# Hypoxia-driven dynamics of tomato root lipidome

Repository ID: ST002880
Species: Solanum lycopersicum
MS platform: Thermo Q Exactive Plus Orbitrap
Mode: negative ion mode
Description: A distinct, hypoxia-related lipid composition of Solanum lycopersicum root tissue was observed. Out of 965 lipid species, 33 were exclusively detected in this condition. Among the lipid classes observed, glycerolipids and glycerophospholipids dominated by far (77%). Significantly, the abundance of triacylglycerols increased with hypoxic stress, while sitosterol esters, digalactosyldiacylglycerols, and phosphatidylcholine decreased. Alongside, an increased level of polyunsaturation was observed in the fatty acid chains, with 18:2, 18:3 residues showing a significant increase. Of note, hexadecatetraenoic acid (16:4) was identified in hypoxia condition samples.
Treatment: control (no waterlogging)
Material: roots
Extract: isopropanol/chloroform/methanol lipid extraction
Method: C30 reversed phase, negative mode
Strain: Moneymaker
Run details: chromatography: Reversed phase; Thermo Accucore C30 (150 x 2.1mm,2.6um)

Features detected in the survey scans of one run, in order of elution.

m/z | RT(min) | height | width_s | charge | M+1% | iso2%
285.243 | 4.56 | 8.0e4 | 10 | 1 | 18 | -
131.914 | 4.57 | 3.1e5 | 6 | - | - | -
144.979 | 4.58 | 8.1e4 | 10 | 1 | 15 | -
115.960 | 4.60 | 8.9e4 | 10 | - | - | -
112.988 | 4.60 | 6.9e4 | 18 | - | - | -
117.935 | 4.60 | 5.3e5 | 3 | - | - | -
117.918 | 4.60 | 3.7e5 | 4 | - | - | -
130.928 | 4.60 | 2.3e5 | 8 | - | - | -
144.916 | 4.60 | 8.6e4 | 14 | - | - | -
113.987 | 4.61 | 2.2e5 | 13 | - | - | -
144.916 | 4.61 | 9.5e4 | 10 | - | - | -
115.915 | 4.61 | 8.9e4 | 11 | - | - | -
144.917 | 4.61 | 8.6e4 | 5 | - | - | -
131.914 | 4.62 | 3.0e5 | 3 | - | - | -
144.866 | 4.62 | 7.5e4 | 4 | - | - | -
115.915 | 4.64 | 7.4e4 | 3 | - | - | -
114.988 | 4.65 | 5.8e4 | 9 | - | - | -
131.914 | 4.66 | 3.0e5 | 3 | - | - | -
113.987 | 4.66 | 2.4e5 | 2 | - | - | -
115.915 | 4.66 | 8.3e4 | 7 | - | - | -
115.915 | 4.66 | 7.2e4 | 8 | - | - | -
112.946 | 4.68 | 8.0e4 | 4 | - | - | -
144.865 | 4.68 | 7.1e4 | 9 | - | - | -
134.893 | 4.69 | 3.7e5 | 3 | - | - | -
117.918 | 4.69 | 3.6e5 | 13 | - | - | -
112.988 | 4.69 | 8.0e4 | 10 | - | - | -
115.878 | 4.69 | 6.3e4 | 11 | 1 | 16 | -
117.935 | 4.70 | 5.1e5 | 7 | - | - | -
112.945 | 4.71 | 8.8e4 | 6 | - | - | -
112.980 | 4.73 | 7.1e4 | 12 | - | - | -
112.988 | 4.73 | 1.0e5 | 20 | - | - | -
779.407 | 4.73 | 8.3e4 | 10 | 1 | 46 | -
408.161 | 4.74 | 6.1e4 | 8 | - | - | -
113.024 | 4.76 | 6.6e4 | 4 | - | - | -
117.935 | 4.78 | 5.0e5 | 3 | - | - | -
101.932 | 4.79 | 3.2e5 | 55 | - | - | -
131.914 | 4.79 | 3.1e5 | 16 | - | - | -
113.023 | 4.79 | 1.1e5 | 5 | - | - | -
115.959 | 4.79 | 8.2e4 | 5 | - | - | -
144.978 | 4.79 | 7.5e4 | 5 | - | - | -
112.980 | 4.80 | 8.2e4 | 6 | - | - | -
115.915 | 4.80 | 8.2e4 | 6 | - | - | -
144.916 | 4.81 | 8.0e4 | 15 | - | - | -
144.917 | 4.82 | 7.6e4 | 3 | - | - | -
113.925 | 4.83 | 5.5e5 | 3 | - | - | -
100.924 | 4.84 | 3.3e5 | 12 | - | - | -
279.072 | 4.84 | 6.8e4 | 4 | - | - | -
117.918 | 4.86 | 3.3e5 | 2 | - | - | -
113.023 | 4.88 | 1.2e5 | 3 | - | - | -
134.920 | 4.88 | 1.2e5 | 44 | - | - | -
115.960 | 4.88 | 8.2e4 | 6 | - | - | -
148.938 | 4.88 | 6.5e4 | 25 | - | - | -
144.979 | 4.88 | 6.4e4 | 6 | - | - | -
113.987 | 4.89 | 4.1e5 | 23 | - | - | -
130.928 | 4.89 | 2.3e5 | 23 | - | - | -
112.980 | 4.89 | 1.1e5 | 12 | - | - | -
115.915 | 4.89 | 8.9e4 | 12 | - | - | -
114.988 | 4.89 | 7.8e4 | 23 | - | - | -
261.914 | 4.89 | 6.0e4 | 16 | - | - | -
112.945 | 4.90 | 1.1e5 | 7 | - | - | -
115.879 | 4.90 | 8.2e4 | 10 | - | - | -
117.935 | 4.91 | 5.1e5 | 8 | - | - | -
144.917 | 4.92 | 6.3e4 | 5 | - | - | -
379.158 | 4.93 | 3.2e5 | 21 | 1 | 23 | -
158.968 | 4.93 | 7.9e4 | 11 | - | - | -
538.133 | 4.93 | 7.8e4 | 7 | - | - | -
158.910 | 4.93 | 6.6e4 | 13 | - | - | -
146.922 | 4.95 | 1.5e5 | 24 | - | - | -
112.981 | 4.95 | 1.0e5 | 10 | - | - | -
158.990 | 4.95 | 8.8e4 | 11 | - | - | -
248.960 | 4.95 | 6.1e4 | 11 | - | - | -
158.969 | 4.95 | 5.8e4 | 7 | - | - | -
226.978 | 4.95 | 4.6e5 | 23 | - | - | -
279.233 | 4.95 | 8.6e4 | 11 | - | - | -
113.022 | 4.97 | 8.4e4 | 8 | - | - | -
115.915 | 4.99 | 8.5e4 | 3 | - | - | -
112.980 | 4.99 | 8.4e4 | 8 | - | - | -
158.990 | 5.00 | 7.1e4 | 13 | - | - | -
117.935 | 5.04 | 5.1e5 | 9 | - | - | -
144.916 | 5.05 | 7.6e4 | 6 | - | - | -
131.914 | 5.07 | 2.8e5 | 4 | - | - | -
101.940 | 5.07 | 1.8e5 | 20 | - | - | -
112.981 | 5.07 | 6.4e4 | 3 | - | - | -
213.918 | 5.07 | 6.0e4 | 7 | - | - | -
144.916 | 5.08 | 7.6e4 | 8 | - | - | -
117.935 | 5.09 | 5.3e5 | 2 | - | - | -
102.931 | 5.09 | 8.8e4 | 2 | - | - | -
193.930 | 5.09 | 5.8e4 | 45 | - | - | -
386.140 | 5.11 | 9.8e4 | 11 | - | - | -
148.938 | 5.11 | 6.2e4 | 78 | - | - | -
101.940 | 5.12 | 1.9e5 | 5 | - | - | -
146.922 | 5.12 | 1.0e5 | 3 | - | - | -
115.915 | 5.13 | 8.6e4 | 7 | - | - | -
144.916 | 5.13 | 8.1e4 | 11 | - | - | -
131.914 | 5.14 | 3.0e5 | 2 | - | - | -
100.924 | 5.16 | 3.5e5 | 7 | - | - | -
144.980 | 5.16 | 5.9e4 | 6 | - | - | -
115.878 | 5.17 | 8.5e4 | 12 | - | - | -
144.865 | 5.17 | 7.8e4 | 25 | - | - | -
265.144 | 5.18 | 1.2e5 | 7 | 1 | 19 | -
115.915 | 5.18 | 8.3e4 | 9 | - | - | -
112.980 | 5.18 | 8.2e4 | 9 | - | - | -
113.023 | 5.19 | 1.1e5 | 2 | - | - | -
115.959 | 5.19 | 8.6e4 | 4 | - | - | -
131.914 | 5.19 | 3.2e5 | 6 | - | - | -
114.933 | 5.19 | 3.2e5 | 75 | - | - | -
130.928 | 5.20 | 2.1e5 | 16 | - | - | -
101.923 | 5.20 | 1.0e5 | 165 | - | - | -
144.928 | 5.20 | 9.6e4 | 61 | - | - | -
194.929 | 5.20 | 8.9e4 | 288 | - | - | -
163.921 | 5.20 | 5.9e4 | 24 | - | - | -
117.918 | 5.21 | 3.8e5 | 12 | - | - | -
119.923 | 5.21 | 8.4e4 | 57 | - | - | -
113.024 | 5.22 | 5.8e4 | 5 | - | - | -
115.880 | 5.24 | 7.0e4 | 5 | - | - | -
112.946 | 5.24 | 6.2e4 | 4 | - | - | -
113.925 | 5.25 | 5.0e5 | 6 | - | - | -
101.940 | 5.26 | 1.8e5 | 25 | - | - | -
173.925 | 5.26 | 3.5e5 | 56 | 1 | 2 | -
144.916 | 5.26 | 7.2e4 | 2 | - | - | -
112.980 | 5.27 | 6.0e4 | 6 | - | - | -
145.049 | 5.29 | 2.0e5 | 77 | 1 | 11 | -
128.034 | 5.29 | 9.5e4 | 16 | - | - | -
279.072 | 5.29 | 7.6e4 | 3 | - | - | -
117.918 | 5.29 | 2.8e5 | 2 | - | - | -
136.890 | 5.29 | 1.9e5 | 71 | - | - | -
163.896 | 5.29 | 8.3e4 | 43 | - | - | -
117.918 | 5.32 | 2.8e5 | 3 | - | - | -
179.891 | 5.32 | 1.1e5 | 42 | - | - | -
213.918 | 5.34 | 9.4e4 | 30 | - | - | -
293.870 | 5.35 | 8.1e4 | 41 | - | - | -
144.867 | 5.37 | 6.0e4 | 4 | - | - | -
134.920 | 5.39 | 1.2e5 | 14 | - | - | -
131.034 | 5.41 | 1.1e5 | 309 | - | - | -
144.916 | 5.41 | 7.9e4 | 26 | - | - | -
144.917 | 5.41 | 7.2e4 | 8 | - | - | -
112.980 | 5.41 | 6.6e4 | 12 | - | - | -
117.935 | 5.42 | 5.3e5 | 14 | - | - | -
135.893 | 5.43 | 7.0e4 | 63 | - | - | -
665.357 | 5.45 | 8.0e4 | 7 | - | - | -
176.912 | 5.45 | 6.8e4 | 2 | - | - | -
131.914 | 5.47 | 3.1e5 | 21 | - | - | -
112.945 | 5.47 | 6.2e4 | 6 | - | - | -
131.070 | 5.47 | 6.2e4 | 150 | - | - | -
197.856 | 5.47 | 5.8e4 | 33 | - | - | -
118.924 | 5.47 | 4.7e5 | 2 | - | - | -
577.374 | 5.48 | 1.0e5 | 8 | - | - | -
100.924 | 5.48 | 2.7e5 | 3 | - | - | -
115.915 | 5.48 | 7.5e4 | 16 | - | - | -
134.920 | 5.52 | 1.0e5 | 5 | - | - | -
112.980 | 5.54 | 6.7e4 | 12 | - | - | -
115.915 | 5.57 | 8.0e4 | 10 | - | - | -
244.848 | 5.58 | 7.1e4 | 54 | - | - | -
117.935 | 5.59 | 5.5e5 | 4 | - | - | -
552.330 | 5.59 | 6.1e4 | 11 | - | - | -
133.922 | 5.64 | 4.5e5 | 54 | - | - | -
117.918 | 5.64 | 3.3e5 | 7 | - | - | -
257.908 | 5.64 | 2.9e5 | 55 | - | - | -
134.920 | 5.64 | 1.3e5 | 7 | - | - | -
115.879 | 5.64 | 7.6e4 | 3 | - | - | -
112.980 | 5.64 | 6.3e4 | 12 | - | - | -
117.935 | 5.65 | 5.1e5 | 3 | - | - | -
101.940 | 5.65 | 1.7e5 | 11 | - | - | -
112.946 | 5.65 | 6.1e4 | 7 | - | - | -
115.915 | 5.66 | 8.0e4 | 9 | - | - | -
131.914 | 5.68 | 2.7e5 | 4 | - | - | -
130.928 | 5.68 | 2.0e5 | 23 | - | - | -
115.915 | 5.68 | 7.7e4 | 5 | - | - | -
144.978 | 5.68 | 7.2e4 | 4 | - | - | -
113.023 | 5.69 | 9.7e4 | 10 | - | - | -
117.935 | 5.71 | 5.3e5 | 3 | - | - | -
117.918 | 5.71 | 3.3e5 | 8 | - | - | -
112.980 | 5.71 | 7.3e4 | 9 | - | - | -
115.878 | 5.71 | 7.3e4 | 6 | - | - | -
144.865 | 5.71 | 7.2e4 | 8 | - | - | -
112.945 | 5.71 | 6.8e4 | 8 | - | - | -
113.023 | 5.74 | 8.7e4 | 2 | - | - | -
144.979 | 5.74 | 6.6e4 | 6 | - | - | -
115.915 | 5.75 | 7.4e4 | 6 | - | - | -
371.886 | 5.76 | 6.0e4 | 40 | - | - | -
117.935 | 5.77 | 5.0e5 | 5 | - | - | -
144.866 | 5.79 | 6.1e4 | 6 | - | - | -
131.914 | 5.80 | 2.7e5 | 5 | - | - | -
117.935 | 5.80 | 4.7e5 | 3 | - | - | -
144.916 | 5.80 | 7.9e4 | 25 | - | - | -
115.915 | 5.80 | 7.4e4 | 8 | - | - | -
100.924 | 5.81 | 2.7e5 | 2 | - | - | -
142.928 | 5.83 | 4.4e5 | 2 | - | - | -
144.928 | 5.83 | 6.4e4 | 5 | - | - | -
117.935 | 5.84 | 5.2e5 | 2 | - | - | -
117.918 | 5.84 | 3.0e5 | 4 | - | - | -
100.924 | 5.84 | 3.0e5 | 4 | - | - | -
417.876 | 5.84 | 1.2e5 | 56 | - | - | -
117.924 | 5.84 | 1.1e5 | 63 | - | - | -
213.918 | 5.84 | 9.4e4 | 14 | - | - | -
115.878 | 5.84 | 6.0e4 | 4 | - | - | -
117.935 | 5.88 | 5.0e5 | 4 | - | - | -
131.914 | 5.88 | 2.7e5 | 11 | - | - | -
144.928 | 5.88 | 7.7e4 | 22 | - | - | -
115.879 | 5.88 | 7.6e4 | 3 | - | - | -
